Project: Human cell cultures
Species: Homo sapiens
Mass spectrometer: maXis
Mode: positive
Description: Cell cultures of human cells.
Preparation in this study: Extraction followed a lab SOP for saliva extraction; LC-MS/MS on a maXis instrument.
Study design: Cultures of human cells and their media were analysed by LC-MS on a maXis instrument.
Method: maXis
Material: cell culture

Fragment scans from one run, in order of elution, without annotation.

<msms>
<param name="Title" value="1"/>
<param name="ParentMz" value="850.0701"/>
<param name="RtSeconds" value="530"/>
<mz_values>808.011 227.921 255.121 139.043 681.345 850.059 712.544 213.145 402.268 663.457 359.038 807.541 147.081 847.541 242.099 761.492 184.070 848.510 384.733 300.071 442.189 709.564 561.408 720.463 701.660 431.950 804.816 371.102 454.951 654.561 727.545 355.075 681.208 296.131 475.291 546.456</mz_values>
<intensity_values>100 27 26 21 21 19 19 18 18 17 17 17 17 17 16 16 15 15 15 15 15 14 14 13 13 13 12 12 12 12 12 12 11 11 11 11</intensity_values>
</msms>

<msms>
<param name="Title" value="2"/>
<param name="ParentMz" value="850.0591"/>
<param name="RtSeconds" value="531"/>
<mz_values>808.001 850.054 707.496 809.017 711.600 684.397 295.088 246.079 151.009 371.095 446.700 398.790 667.567 305.977 554.418 824.419 834.583 341.007 712.562 848.536 263.090 295.124 559.522 847.710 429.951 616.568 713.485 615.581 702.561 436.704 547.652 298.267 345.774 403.319 808.201 499.220</mz_values>
<intensity_values>100 56 52 50 48 47 40 39 37 36 34 31 31 30 30 30 30 29 29 28 27 25 25 24 23 23 22 21 21 20 20 19 19 19 18 17</intensity_values>
</msms>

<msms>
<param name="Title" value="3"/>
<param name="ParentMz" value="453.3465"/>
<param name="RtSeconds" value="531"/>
<mz_values>187.041 123.038 188.036 413.290 260.093 302.823 438.196 283.285 446.351 282.950 415.916</mz_values>
<intensity_values>100 18 14 13 11 9 8 7 6 6 5</intensity_values>
</msms>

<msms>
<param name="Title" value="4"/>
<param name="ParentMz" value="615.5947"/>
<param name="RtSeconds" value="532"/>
<mz_values>613.449 231.085 357.069 305.313 231.125 384.222 191.180 309.156 181.076 308.238 238.007 497.848 579.602 608.582 449.775 432.155 251.046</mz_values>
<intensity_values>100 77 77 76 70 70 68 67 63 49 45 44 43 43 29 21 10</intensity_values>
</msms>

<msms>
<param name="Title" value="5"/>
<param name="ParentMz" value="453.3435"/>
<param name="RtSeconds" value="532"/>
<mz_values>187.041 414.387 187.015 339.289 351.206 225.072 285.272 327.113 163.119 287.173 154.089 307.308 338.904 173.137 263.129 451.380 335.801 284.807</mz_values>
<intensity_values>100 76 73 62 62 58 57 56 53 50 44 38 38 37 30 30 15 10</intensity_values>
</msms>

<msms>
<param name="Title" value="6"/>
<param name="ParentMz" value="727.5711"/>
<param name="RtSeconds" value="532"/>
<mz_values>727.563 725.567 364.279 359.208 725.515 207.217 343.225 359.244 180.879 217.113 384.730 341.199 683.586 362.271 484.375 562.315 581.433 184.085 565.549 505.306 194.017 296.110 360.224 361.263 543.482 301.214 369.190 565.505 667.469 551.134 553.514 690.172 337.168 542.502 690.563 657.359</mz_values>
<intensity_values>100 25 18 17 15 15 15 14 13 13 12 12 11 11 11 11 11 11 10 9 9 9 9 9 9 8 8 8 8 8 8 7 7 7 7 7</intensity_values>
</msms>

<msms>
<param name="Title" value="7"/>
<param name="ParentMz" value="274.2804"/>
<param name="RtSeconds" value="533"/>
<mz_values>109.039 215.148</mz_values>
<intensity_values>100 56</intensity_values>
</msms>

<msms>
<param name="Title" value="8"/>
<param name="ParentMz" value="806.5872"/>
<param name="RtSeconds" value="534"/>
<mz_values>184.074 213.107 283.260 458.241 803.583 203.893 637.545 600.724 185.079 399.119 691.452 211.042 373.145 369.330 413.214 349.786 421.102 239.235 499.072 616.575 672.655 514.870 660.532 710.589 341.154 529.227 370.343 510.377 625.508 466.209 489.280 508.376 786.573</mz_values>
<intensity_values>100 9 8 8 8 8 7 7 6 6 6 6 6 6 6 6 5 5 5 5 5 5 5 5 5 5 4 4 4 4 4 4 4</intensity_values>
</msms>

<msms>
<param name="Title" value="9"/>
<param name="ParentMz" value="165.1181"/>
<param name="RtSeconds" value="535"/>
<mz_values>123.065 120.081</mz_values>
<intensity_values>100 86</intensity_values>
</msms>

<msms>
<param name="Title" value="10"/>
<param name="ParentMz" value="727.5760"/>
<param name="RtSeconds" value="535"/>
<mz_values>727.572 725.563 359.213 360.222 184.073 359.253 186.077 471.104 667.472 101.071 153.055 544.151 174.155 560.199 597.226 725.663 692.562 255.175 381.185 146.982 96.920 378.337 385.758 553.456 173.105 379.327 437.279 100.109 123.047 369.361 486.356 608.445 190.903 323.189 393.275 370.358</mz_values>
<intensity_values>100 23 21 15 14 12 12 11 10 9 9 9 9 9 9 8 8 8 8 8 8 8 8 8 7 7 7 7 7 7 7 6 6 6 6 6</intensity_values>
</msms>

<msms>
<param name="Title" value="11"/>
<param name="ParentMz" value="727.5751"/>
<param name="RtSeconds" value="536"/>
<mz_values>727.568 359.228 725.558 299.187 146.099 724.548 195.060 461.326 369.382 184.080 529.005 360.223 229.123 465.246 341.225 588.559 666.487 239.160 273.920 549.361 251.158 367.145 542.490 215.978 384.738 557.302 562.945 543.509 724.612 183.131 356.188 276.274 284.820 362.282 413.314 466.975</mz_values>
<intensity_values>100 58 22 12 11 9 9 9 8 8 8 8 8 7 7 7 7 7 7 7 6 6 6 6 6 6 6 5 5 5 5 5 4 4 4 4</intensity_values>
</msms>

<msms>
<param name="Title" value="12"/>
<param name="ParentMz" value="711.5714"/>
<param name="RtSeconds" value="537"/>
<mz_values>711.568 709.565 343.221 190.901 284.809 341.209 316.915 375.970 459.788 551.332 472.252 279.291 475.303 353.187 206.925 100.940 194.994 344.217 441.322 351.917 339.944 161.071 412.256 344.252 401.880 493.418 463.275 652.481 547.298 337.912 403.133 101.075 397.347 342.208 708.149 538.267</mz_values>
<intensity_values>100 51 42 39 26 25 25 25 25 24 23 23 23 22 22 21 20 20 20 20 18 18 18 17 17 17 17 16 15 15 15 15 15 14 12 11</intensity_values>
</msms>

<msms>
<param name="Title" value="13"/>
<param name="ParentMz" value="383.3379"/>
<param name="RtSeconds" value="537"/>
<mz_values>383.334 247.244 223.102 381.241 173.990 155.079 321.207 253.194 197.138 381.292 80.937 206.882 215.170 323.138</mz_values>
<intensity_values>100 31 19 19 17 16 16 12 11 10 9 8 4 3</intensity_values>
</msms>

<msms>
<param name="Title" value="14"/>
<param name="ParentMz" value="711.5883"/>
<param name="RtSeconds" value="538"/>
<mz_values>711.581 709.541 343.229 345.246 369.350 383.345 570.767 229.002 344.217 184.886 447.336 370.362 575.344 381.315 341.195 565.314 708.967 654.451 341.221 566.426 445.249 406.323 708.153 516.248 664.461 377.943 582.549 709.156 593.611 519.142</mz_values>
<intensity_values>100 67 48 33 22 19 18 17 17 16 16 15 14 13 13 13 12 12 11 11 11 10 10 10 8 8 8 8 7 5</intensity_values>
</msms>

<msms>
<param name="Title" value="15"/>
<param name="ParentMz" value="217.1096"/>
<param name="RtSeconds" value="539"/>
<mz_values>217.108 173.990 87.976</mz_values>
<intensity_values>100 31 17</intensity_values>
</msms>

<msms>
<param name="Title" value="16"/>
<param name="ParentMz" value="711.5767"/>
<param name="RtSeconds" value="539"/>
<mz_values>709.560 341.201 343.235 697.597 237.109 370.363 218.003 369.357 237.989 708.161 150.058 364.209 133.110 411.319 377.373 557.854 592.660 632.609 528.478 293.016 375.022 347.147 709.159 326.202 349.279 447.423 542.989 547.382 368.336 671.401 254.011 541.337 263.972 707.480 377.129 695.587</mz_values>
<intensity_values>100 89 68 43 40 39 34 33 32 32 30 29 28 28 28 27 27 27 26 25 25 24 24 22 22 22 22 22 21 21 19 19 17 17 17 16</intensity_values>
</msms>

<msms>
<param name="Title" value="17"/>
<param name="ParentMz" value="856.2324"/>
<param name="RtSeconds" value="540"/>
<mz_values>372.108 355.065 371.103 356.071 300.059 448.128 374.098 361.019 287.005 301.063 359.029 286.005 357.066 299.064 360.037 341.018 262.833 373.102 431.081 853.268 446.128 447.121 511.294 519.245 358.072 615.571 853.764 522.162 559.547 284.997 371.148 434.093 360.074 281.917 367.347 591.478</mz_values>
<intensity_values>100 66 65 65 64 57 50 50 49 43 41 36 36 32 31 31 29 29 29 29 28 26 26 26 26 26 25 25 24 24 24 23 22 21 21 21</intensity_values>
</msms>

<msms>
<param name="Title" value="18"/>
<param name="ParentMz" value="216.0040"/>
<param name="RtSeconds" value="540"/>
<mz_values>173.990 87.977 176.119 97.063 163.982</mz_values>
<intensity_values>100 50 45 38 7</intensity_values>
</msms>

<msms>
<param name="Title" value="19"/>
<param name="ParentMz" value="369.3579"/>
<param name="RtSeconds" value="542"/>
<mz_values>367.330 148.120 207.223 159.122 121.062 201.159 332.294 355.057 81.067 229.187 351.150</mz_values>
<intensity_values>100 64 61 57 55 45 44 30 20 19 12</intensity_values>
</msms>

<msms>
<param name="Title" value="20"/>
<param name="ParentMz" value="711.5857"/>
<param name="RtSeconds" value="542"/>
<mz_values>343.225 709.555 324.089 506.086 233.075 639.377 546.355 519.297 440.196 412.293 344.250 173.987 203.066 455.235 499.786 536.661 448.138 669.010 521.271 223.097 497.180 499.161 168.039 411.260 695.597 708.193 708.631 386.348 341.229 618.973 253.081 341.202 708.551 700.992 547.907 465.283</mz_values>
<intensity_values>100 71 37 31 30 28 28 24 24 23 22 22 22 22 22 21 21 21 20 20 19 19 18 18 18 18 18 17 16 16 16 15 15 15 13 12</intensity_values>
</msms>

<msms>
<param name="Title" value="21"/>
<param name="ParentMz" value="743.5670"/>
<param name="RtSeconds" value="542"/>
<mz_values>743.564 741.540 375.210 374.190 373.197 221.133 376.215 209.078 120.966 741.601 265.019 175.151 237.113 421.222 519.166 550.499 675.560 345.759 519.267 377.227 240.109 369.346 584.551 614.448 264.069 245.110 573.055 260.249 672.631 243.220 425.016 740.554 741.462 423.244 443.042 601.500</mz_values>
<intensity_values>100 49 43 32 29 28 28 20 20 20 19 18 16 16 16 16 16 15 15 14 14 14 14 13 13 13 13 12 12 12 12 12 11 11 11 11</intensity_values>
</msms>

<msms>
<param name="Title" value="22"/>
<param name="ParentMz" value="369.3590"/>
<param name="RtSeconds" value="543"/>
<mz_values>261.260 161.008 216.992 237.979 353.258 241.036 151.148 179.186 190.997 189.162 287.269 201.075 325.317 344.979 101.071 367.333</mz_values>
<intensity_values>100 93 78 75 68 66 60 58 55 53 51 50 49 45 25 15</intensity_values>
</msms>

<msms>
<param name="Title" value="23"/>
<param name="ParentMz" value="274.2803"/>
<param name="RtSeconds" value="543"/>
<mz_values>123.081 175.093</mz_values>
<intensity_values>100 67</intensity_values>
</msms>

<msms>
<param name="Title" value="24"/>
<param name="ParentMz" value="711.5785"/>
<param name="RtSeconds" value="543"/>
<mz_values>343.227 709.558 325.206 369.307 263.125 298.258 354.170 514.181 177.016 240.060 520.255 317.211 271.231 342.219 367.350 262.094 493.788 639.621 341.177 567.510 167.031 197.080 301.173 219.214 333.290 630.262 709.622 694.576 349.185 594.149 387.039 708.509 264.271 385.273 710.009 369.351</mz_values>
<intensity_values>100 53 31 24 22 22 22 19 19 19 17 17 16 15 15 14 14 14 13 13 13 13 13 13 13 12 12 12 11 11 11 11 11 11 11 9</intensity_values>
</msms>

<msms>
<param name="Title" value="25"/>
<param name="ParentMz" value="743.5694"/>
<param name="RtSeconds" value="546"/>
<mz_values>741.542 375.209 373.201 178.001 101.069 138.105 370.345 367.335 371.125 118.087 369.348 740.522 610.354 297.102 377.215 575.504 287.162 453.894 559.404 288.927 741.723 556.181 534.126 374.207 386.180 254.045 366.263 470.267 703.321 741.620 434.342 383.320 164.920 726.437 293.200 483.341</mz_values>
<intensity_values>100 87 59 44 40 38 37 36 34 33 33 30 28 27 26 26 26 25 25 24 23 23 22 22 21 21 21 21 21 20 20 20 19 19 18 17</intensity_values>
</msms>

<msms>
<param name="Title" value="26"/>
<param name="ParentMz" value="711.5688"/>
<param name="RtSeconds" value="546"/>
<mz_values>711.568 709.538 341.212 343.222 369.349 433.469 205.200 325.256 229.204 557.869 370.364 491.334 189.160 177.168 242.839 441.275 669.144 344.254 708.558 377.860 345.243 198.106 405.297 371.106 191.040 304.117 672.590 202.164 535.777 177.072 404.169 652.233 709.164 230.993 283.019 309.166</mz_values>
<intensity_values>100 72 49 36 32 21 21 19 18 18 18 18 17 17 16 16 16 16 16 15 15 15 14 14 14 13 11 11 11 11 11 10 10 10 10 10</intensity_values>
</msms>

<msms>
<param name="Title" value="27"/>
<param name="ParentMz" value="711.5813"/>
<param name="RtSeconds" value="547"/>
<mz_values>709.551 211.045 337.908 102.073 113.080 709.597 190.903 101.079 179.114 324.181 168.038 280.107 543.320 545.382 325.218 343.234 546.634 369.351 149.133 383.331 285.820 341.204 342.212 348.091 206.029 584.258 668.953 529.494 344.228 609.827 342.236 677.532 709.174 384.335 175.010 708.616</mz_values>
<intensity_values>100 52 45 44 42 40 39 37 36 36 34 33 33 32 31 31 31 30 30 30 30 30 27 27 26 23 21 20 20 20 16 16 15 14 11 9</intensity_values>
</msms>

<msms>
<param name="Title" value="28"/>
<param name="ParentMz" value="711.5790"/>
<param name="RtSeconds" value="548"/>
<mz_values>711.569 341.215 709.554 325.210 113.063 610.941 337.913 343.220 355.168 97.101 409.328 373.194 660.521 355.136 426.219 324.196 455.847 177.093 370.333 376.034 342.201 431.163 342.227 525.341 506.865 650.452 417.145 511.247 699.691 548.475 708.737 370.193 709.698 283.171 709.477 340.048</mz_values>
<intensity_values>100 39 21 15 14 14 13 12 12 12 11 11 10 10 10 10 10 9 9 9 9 9 8 8 8 8 7 7 7 6 6 6 6 5 5 5</intensity_values>
</msms>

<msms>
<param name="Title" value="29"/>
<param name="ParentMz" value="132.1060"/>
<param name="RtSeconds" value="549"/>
<mz_values>132.103 86.096 85.049</mz_values>
<intensity_values>100 42 14</intensity_values>
</msms>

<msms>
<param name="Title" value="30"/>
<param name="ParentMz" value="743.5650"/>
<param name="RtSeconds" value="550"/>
<mz_values>743.555 375.217 741.530 168.049 701.549 739.533 373.203 245.179 377.238 341.063 370.287 239.098 406.749 614.448 385.249 485.840 264.260 303.123 318.770 374.212 358.251 367.338 573.049 519.259 295.147 501.483 388.946 577.227 357.200 476.658 700.419 569.337 740.700 694.626 722.401 704.071</mz_values>
<intensity_values>100 58 31 16 16 12 12 12 11 11 11 10 10 10 10 10 9 9 9 9 9 9 9 8 8 8 7 7 7 7 6 6 6 5 5 5</intensity_values>
</msms>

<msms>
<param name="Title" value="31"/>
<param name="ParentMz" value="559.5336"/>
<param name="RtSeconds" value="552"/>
<mz_values>557.486 369.344 205.051 144.171 417.168 168.041 121.096 181.085 557.346 262.124 273.953 392.806</mz_values>
<intensity_values>100 84 82 69 63 54 48 48 47 22 12 10</intensity_values>
</msms>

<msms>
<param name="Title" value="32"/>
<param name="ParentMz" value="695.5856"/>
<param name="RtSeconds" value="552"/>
<mz_values>370.360 327.226 328.228 245.066 693.570 358.802 273.256 213.165 663.954 190.910 308.844 369.330 365.179 379.270 197.077 445.422 280.159 340.149 369.357 692.530 623.407 297.232 383.340 677.602 406.278 401.710 692.593 213.970 143.100 161.132 365.142 502.428 411.265 542.088 469.318 420.841</mz_values>
<intensity_values>100 42 39 30 29 27 23 22 22 21 21 21 20 20 19 19 19 19 18 18 17 17 17 17 16 15 15 15 15 15 15 15 14 14 14 13</intensity_values>
</msms>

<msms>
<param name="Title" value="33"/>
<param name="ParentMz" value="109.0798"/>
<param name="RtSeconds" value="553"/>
<mz_values>109.080 75.597</mz_values>
<intensity_values>100 14</intensity_values>
</msms>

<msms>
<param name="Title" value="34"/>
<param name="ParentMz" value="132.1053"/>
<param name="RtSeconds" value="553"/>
<mz_values>132.102 86.097 117.054</mz_values>
<intensity_values>100 41 12</intensity_values>
</msms>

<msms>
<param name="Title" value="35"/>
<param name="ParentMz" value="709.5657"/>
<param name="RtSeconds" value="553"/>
<mz_values>709.556 341.206 101.075 707.528 343.230 147.015 706.586 243.207 294.179 249.097 580.987 623.417 333.946 603.437 310.307 387.949 325.210 595.249 361.192 639.088 647.433 707.170 342.221 663.447 537.319 513.761 321.196 385.335</mz_values>
<intensity_values>100 37 23 21 21 17 16 16 14 14 13 11 11 11 11 11 10 9 9 9 9 8 7 7 7 5 3 3</intensity_values>
</msms>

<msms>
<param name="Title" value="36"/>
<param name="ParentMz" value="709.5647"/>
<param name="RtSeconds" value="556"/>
<mz_values>709.554 341.209 343.228 707.159 357.206 607.409 541.331 543.154 335.221 370.347 223.062 298.130 367.055 591.488 643.521 152.964 338.910 551.356 706.553 705.579 221.137 376.214 236.965 523.485 365.186 361.195 531.462 308.992 339.200 341.357 656.400 564.902 707.554 448.227 446.901 383.326</mz_values>
<intensity_values>100 52 27 17 15 14 13 13 13 12 11 11 11 11 11 10 10 10 10 10 10 9 9 9 9 9 8 8 8 8 8 7 7 7 7 7</intensity_values>
</msms>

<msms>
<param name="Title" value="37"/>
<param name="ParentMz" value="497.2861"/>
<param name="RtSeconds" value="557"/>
<mz_values>266.736 441.219 210.047 211.967 268.997 103.065 495.245 230.128 232.209 494.011 451.309 365.196 213.988 495.374 315.966 237.974 357.163 442.202 410.270 303.202 495.569 495.338 266.165</mz_values>
<intensity_values>100 82 76 76 74 71 63 55 54 52 50 49 48 48 47 44 44 44 42 41 41 33 22</intensity_values>
</msms>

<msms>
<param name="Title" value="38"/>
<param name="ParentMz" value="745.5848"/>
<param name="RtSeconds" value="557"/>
<mz_values>745.574 377.231 743.555 378.238 101.072 137.098 375.208 411.244 592.497 724.311 591.510 684.554 115.114 487.284 400.189 272.116 405.267 375.244 516.414 643.360 361.236 658.894 252.992 370.365 299.058 742.529 293.895 463.363 665.622 742.620 508.398 573.280 369.356 355.077 374.195 687.575</mz_values>
<intensity_values>100 42 38 15 14 13 12 11 11 11 10 10 10 9 9 9 9 9 9 9 8 8 8 8 8 8 7 7 7 7 7 7 6 5 5 5</intensity_values>
</msms>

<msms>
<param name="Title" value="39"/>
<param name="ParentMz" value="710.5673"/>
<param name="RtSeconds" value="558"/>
<mz_values>710.562 341.208 341.159 708.164 101.077 342.213 374.816 545.300 348.185 183.069 223.099 351.218 355.252 185.102 697.353 209.121 295.205 707.607 190.998 309.130 474.978 313.206 526.218 455.332 471.163 293.178 577.353 708.482 707.171 343.776 445.193 708.545 330.328 663.447 439.189 369.188</mz_values>
<intensity_values>100 56 23 23 22 19 17 16 14 13 13 13 13 12 12 12 12 12 11 11 11 11 11 10 10 10 10 10 10 10 10 9 9 9 9 8</intensity_values>
</msms>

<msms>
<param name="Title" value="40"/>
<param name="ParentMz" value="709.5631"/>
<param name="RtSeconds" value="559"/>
<mz_values>709.555 341.207 101.073 707.554 134.978 569.390 707.226 571.395 368.141 369.338 342.207 147.115 707.166 526.661 192.105 527.432 407.202 432.082 587.477 652.483 707.320 327.959 663.502 264.024 671.261 707.040 486.109 337.898 551.315 418.840 706.558 705.519</mz_values>
<intensity_values>100 47 17 15 14 13 13 12 11 11 9 9 9 8 8 8 8 8 8 8 8 7 7 7 7 6 5 4 3 3 3 2</intensity_values>
</msms>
